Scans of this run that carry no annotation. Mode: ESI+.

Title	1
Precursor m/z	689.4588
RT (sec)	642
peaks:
81.079, 141
179.108, 141
262.147, 147
302.875, 143
304.829, 141
309.129, 320
406.253, 141
407.231, 149
626.509, 154
633.470, 152
686.438, 418
687.449, 188
687.485, 222
689.462, 999
END

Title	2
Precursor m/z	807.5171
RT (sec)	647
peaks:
87.054, 146
95.094, 139
133.089, 139
184.076, 999
185.077, 154
215.171, 144
320.237, 184
469.340, 154
510.658, 146
519.319, 139
733.940, 163
748.504, 146
805.501, 527
807.518, 805
END

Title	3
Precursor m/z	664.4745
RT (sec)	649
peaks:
107.016, 134
107.978, 141
206.130, 132
255.000, 134
317.214, 134
340.233, 130
380.206, 166
396.267, 222
433.806, 141
436.277, 153
439.194, 130
493.340, 145
552.355, 218
664.482, 999
END

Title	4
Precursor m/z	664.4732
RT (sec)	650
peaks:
141.175, 213
145.091, 219
151.156, 187
290.206, 196
306.132, 281
326.001, 210
381.205, 261
444.167, 185
492.356, 429
495.260, 253
552.347, 999
661.454, 505
661.490, 321
664.475, 849
END

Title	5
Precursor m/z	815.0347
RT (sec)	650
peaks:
87.052, 999
117.102, 547
146.099, 530
158.967, 530
186.132, 547
203.134, 652
237.822, 634
341.300, 539
346.295, 573
369.196, 539
550.776, 547
626.927, 530
631.404, 599
815.035, 756
END

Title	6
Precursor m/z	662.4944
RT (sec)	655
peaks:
87.055, 134
96.929, 108
147.044, 111
165.097, 116
173.162, 114
321.151, 114
336.207, 116
517.440, 147
550.362, 291
551.361, 193
552.348, 239
553.339, 134
643.342, 134
662.490, 999
END

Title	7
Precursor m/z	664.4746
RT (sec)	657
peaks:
226.943, 77
238.082, 91
316.212, 86
326.118, 72
437.201, 74
438.244, 106
440.232, 155
481.306, 77
550.371, 171
552.348, 296
553.342, 128
661.450, 87
662.498, 494
664.476, 999
END

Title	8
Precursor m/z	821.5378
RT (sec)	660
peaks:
226.950, 136
266.107, 120
283.118, 164
354.959, 118
451.782, 118
535.663, 147
649.468, 134
761.520, 138
817.454, 126
817.559, 147
818.567, 298
819.510, 237
819.558, 130
821.530, 999
END

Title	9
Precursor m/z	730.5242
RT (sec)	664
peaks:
88.060, 116
109.109, 112
184.077, 971
185.077, 116
206.142, 139
233.176, 135
246.127, 116
499.336, 116
618.398, 144
686.439, 144
727.991, 119
728.500, 201
729.007, 176
730.520, 999
END

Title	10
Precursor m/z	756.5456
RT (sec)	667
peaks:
146.986, 206
184.077, 999
203.135, 153
270.237, 169
300.058, 197
321.130, 153
361.277, 162
421.236, 160
573.479, 264
574.482, 253
670.929, 162
688.518, 153
695.479, 241
756.543, 179
END

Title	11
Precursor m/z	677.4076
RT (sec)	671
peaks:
189.160, 143
200.980, 137
216.924, 175
218.913, 152
337.244, 130
344.857, 137
423.247, 157
537.404, 134
548.404, 141
551.326, 141
589.048, 125
613.477, 134
660.131, 155
677.407, 999
END

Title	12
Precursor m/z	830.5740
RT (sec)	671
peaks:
117.094, 134
162.985, 141
186.084, 134
259.134, 146
325.212, 139
331.208, 159
335.174, 139
341.074, 143
360.219, 159
441.257, 159
498.710, 137
565.013, 139
828.563, 300
830.575, 999
END

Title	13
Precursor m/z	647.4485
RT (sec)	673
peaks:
193.051, 81
211.064, 204
212.061, 97
229.074, 271
245.115, 90
276.163, 107
286.144, 146
318.179, 93
322.163, 116
350.158, 101
423.201, 85
475.300, 122
535.326, 107
647.449, 999
END

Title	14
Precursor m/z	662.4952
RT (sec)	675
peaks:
87.052, 47
241.181, 49
249.224, 49
309.172, 47
420.307, 104
439.241, 53
449.310, 53
466.305, 66
550.365, 186
550.428, 71
551.373, 64
552.381, 77
660.979, 53
662.498, 999
END

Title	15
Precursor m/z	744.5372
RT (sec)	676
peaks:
131.042, 134
200.127, 155
209.089, 129
223.092, 129
319.203, 157
336.702, 170
394.737, 151
481.311, 134
588.875, 127
632.410, 153
684.463, 142
741.609, 146
742.525, 170
744.536, 999
END

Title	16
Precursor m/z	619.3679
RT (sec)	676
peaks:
80.959, 194
109.115, 194
178.101, 150
245.006, 165
251.208, 165
256.157, 152
264.274, 249
293.157, 197
307.149, 186
347.139, 160
504.327, 147
510.568, 191
616.601, 225
619.360, 999
END

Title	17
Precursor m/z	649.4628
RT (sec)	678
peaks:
165.095, 35
169.089, 42
211.060, 73
213.078, 114
214.077, 42
294.131, 38
425.211, 33
477.315, 53
535.325, 80
536.325, 58
537.338, 118
589.447, 77
647.444, 354
649.464, 999
END

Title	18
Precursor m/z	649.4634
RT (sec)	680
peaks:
139.083, 34
195.066, 48
211.064, 29
213.078, 111
264.268, 32
365.190, 32
425.210, 42
535.318, 52
537.337, 110
589.439, 63
590.445, 47
647.380, 39
647.446, 295
649.463, 999
END

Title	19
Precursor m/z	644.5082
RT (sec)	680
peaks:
133.092, 122
145.916, 114
195.065, 161
211.067, 156
212.998, 122
213.078, 999
215.089, 194
343.206, 130
393.076, 117
423.204, 193
475.315, 181
535.322, 178
537.320, 117
640.885, 118
END

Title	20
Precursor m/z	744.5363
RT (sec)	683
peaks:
251.095, 133
252.094, 90
269.100, 77
306.128, 97
308.147, 61
346.835, 56
632.410, 58
666.536, 60
684.516, 61
685.529, 57
688.500, 70
703.455, 86
742.520, 256
744.535, 999
END

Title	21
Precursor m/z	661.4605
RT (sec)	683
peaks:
135.015, 157
185.899, 128
208.136, 150
227.954, 146
249.183, 133
302.978, 128
330.842, 135
459.215, 157
477.330, 157
569.908, 131
604.983, 128
658.491, 192
658.530, 141
661.461, 999
END

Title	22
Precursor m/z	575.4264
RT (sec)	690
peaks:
79.068, 757
191.976, 726
193.126, 595
253.182, 605
253.226, 726
269.184, 585
295.186, 636
329.208, 716
392.250, 646
392.305, 656
412.355, 656
464.325, 676
573.361, 999
573.433, 949
END

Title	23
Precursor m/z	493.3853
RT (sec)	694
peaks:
123.048, 69
171.178, 87
205.164, 64
269.137, 394
295.152, 67
327.205, 67
375.079, 65
381.260, 926
382.263, 244
383.260, 68
437.191, 65
442.068, 65
470.285, 68
493.383, 999
END

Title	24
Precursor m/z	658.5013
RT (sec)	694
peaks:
167.150, 70
207.069, 107
216.921, 77
225.080, 143
432.233, 143
544.360, 259
545.363, 116
546.372, 373
547.373, 107
547.442, 88
549.342, 117
641.405, 88
656.485, 791
658.503, 999
END

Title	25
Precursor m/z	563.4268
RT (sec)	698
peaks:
90.986, 264
158.967, 216
163.003, 131
171.152, 154
239.869, 142
339.173, 158
359.195, 146
456.652, 139
501.329, 144
515.314, 300
560.527, 166
561.320, 787
561.523, 264
563.429, 999
END

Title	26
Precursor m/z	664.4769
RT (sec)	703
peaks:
214.865, 251
225.109, 251
458.325, 255
492.341, 333
495.276, 397
506.391, 358
550.340, 255
551.351, 397
603.467, 266
660.512, 248
661.461, 999
662.469, 411
662.553, 305
664.479, 892
END

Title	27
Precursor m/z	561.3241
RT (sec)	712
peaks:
150.981, 166
158.971, 229
176.068, 162
177.170, 140
233.186, 152
275.196, 147
355.119, 145
530.636, 150
538.841, 159
542.354, 147
558.518, 152
559.389, 668
559.515, 999
561.325, 936
END

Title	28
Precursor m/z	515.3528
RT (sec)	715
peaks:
135.009, 144
184.892, 132
197.079, 147
219.066, 132
245.161, 140
256.265, 279
313.279, 132
324.900, 156
341.198, 144
345.197, 193
432.350, 147
480.213, 173
513.371, 205
515.353, 999
END

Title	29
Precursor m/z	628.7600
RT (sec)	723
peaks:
117.098, 179
157.107, 186
186.127, 148
201.127, 191
215.148, 172
289.186, 175
336.803, 148
496.325, 158
513.427, 146
530.370, 370
531.386, 205
586.438, 999
586.573, 179
587.442, 244
END

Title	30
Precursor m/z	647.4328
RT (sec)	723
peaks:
87.058, 74
117.107, 95
135.009, 77
140.911, 86
177.095, 90
191.038, 77
216.936, 112
262.253, 147
280.267, 88
608.419, 999
609.420, 227
610.420, 93
610.465, 85
647.437, 297
END

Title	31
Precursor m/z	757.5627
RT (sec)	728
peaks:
87.050, 108
146.988, 111
163.007, 128
184.075, 233
226.949, 157
356.072, 106
549.483, 110
561.368, 128
573.490, 157
645.441, 147
697.478, 127
755.449, 224
755.531, 120
757.566, 999
END

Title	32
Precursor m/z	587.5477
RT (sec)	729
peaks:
216.923, 223
225.121, 145
226.953, 248
229.928, 173
281.296, 186
282.033, 166
317.168, 181
324.983, 171
383.145, 153
401.734, 153
470.354, 179
584.873, 148
585.508, 179
587.547, 999
END

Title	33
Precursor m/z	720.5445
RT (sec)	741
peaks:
87.051, 170
97.072, 164
148.992, 177
184.077, 247
226.955, 239
319.230, 185
324.148, 167
362.280, 164
390.277, 175
436.266, 213
496.287, 195
608.416, 208
680.126, 164
720.542, 999
END

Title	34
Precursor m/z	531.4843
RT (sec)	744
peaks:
90.983, 90
158.967, 94
197.040, 99
216.918, 129
226.951, 92
266.983, 96
284.234, 106
352.254, 94
361.189, 92
399.260, 90
486.330, 92
487.313, 94
529.461, 155
531.482, 999
END

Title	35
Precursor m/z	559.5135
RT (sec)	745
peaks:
90.987, 274
96.927, 246
162.060, 234
182.194, 217
184.898, 238
248.199, 238
322.951, 302
447.303, 226
505.270, 234
515.318, 427
517.316, 242
540.095, 217
557.442, 274
559.512, 999
END

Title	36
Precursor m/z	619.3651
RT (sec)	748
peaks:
203.087, 130
255.228, 126
258.292, 156
299.091, 128
338.343, 134
412.810, 126
413.008, 158
492.554, 152
615.433, 132
616.528, 150
616.579, 139
617.417, 130
617.568, 206
619.366, 999
END

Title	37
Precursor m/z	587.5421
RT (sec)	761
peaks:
111.125, 156
218.122, 143
226.953, 143
227.959, 141
235.213, 158
261.106, 170
262.106, 141
352.953, 148
422.308, 143
451.256, 146
579.306, 165
584.980, 153
585.509, 185
587.548, 999
END

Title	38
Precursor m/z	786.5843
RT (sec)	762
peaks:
90.984, 199
107.978, 160
140.071, 168
164.018, 137
184.083, 172
203.130, 172
226.957, 172
233.079, 211
271.976, 137
518.839, 141
653.995, 158
763.842, 156
784.562, 228
786.583, 999
END

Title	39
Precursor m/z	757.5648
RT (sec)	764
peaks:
90.988, 278
148.989, 145
184.076, 296
186.129, 145
200.126, 287
283.835, 145
288.979, 170
475.287, 160
515.391, 176
549.690, 160
616.173, 154
670.653, 151
705.883, 174
757.564, 999
END

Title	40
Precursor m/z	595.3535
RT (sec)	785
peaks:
85.110, 110
126.085, 138
177.116, 116
245.093, 132
257.058, 106
290.756, 142
292.134, 163
363.282, 134
401.412, 128
499.225, 112
536.793, 128
537.393, 999
538.390, 258
539.385, 112
END

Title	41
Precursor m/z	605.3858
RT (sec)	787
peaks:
90.100, 99
263.163, 88
331.221, 79
369.206, 78
403.196, 99
461.351, 88
536.362, 76
537.395, 999
538.401, 196
539.392, 71
540.399, 135
569.124, 94
603.410, 340
603.487, 102
END

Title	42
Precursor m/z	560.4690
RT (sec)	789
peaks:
126.042, 921
172.115, 687
200.873, 781
218.922, 733
285.126, 999
331.045, 656
343.302, 702
357.196, 796
457.271, 687
515.318, 733
543.134, 625
557.323, 671
558.356, 609
558.420, 890
END

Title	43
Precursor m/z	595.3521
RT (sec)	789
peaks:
90.986, 125
157.130, 115
177.121, 121
184.884, 107
242.280, 115
387.277, 103
537.393, 999
537.457, 191
538.394, 302
539.378, 111
540.511, 125
589.705, 111
593.317, 125
593.423, 105
END

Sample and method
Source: Mus musculus
Instrument: maXis
Preparation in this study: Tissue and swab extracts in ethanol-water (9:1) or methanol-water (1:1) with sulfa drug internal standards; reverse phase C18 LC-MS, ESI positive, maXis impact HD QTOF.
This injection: sex: female; method: extraction ethanol-water (9:1); C18 positive ESI; genotype: specific pathogen free; health: healthy; extract: ethanol-water (9:1)
Data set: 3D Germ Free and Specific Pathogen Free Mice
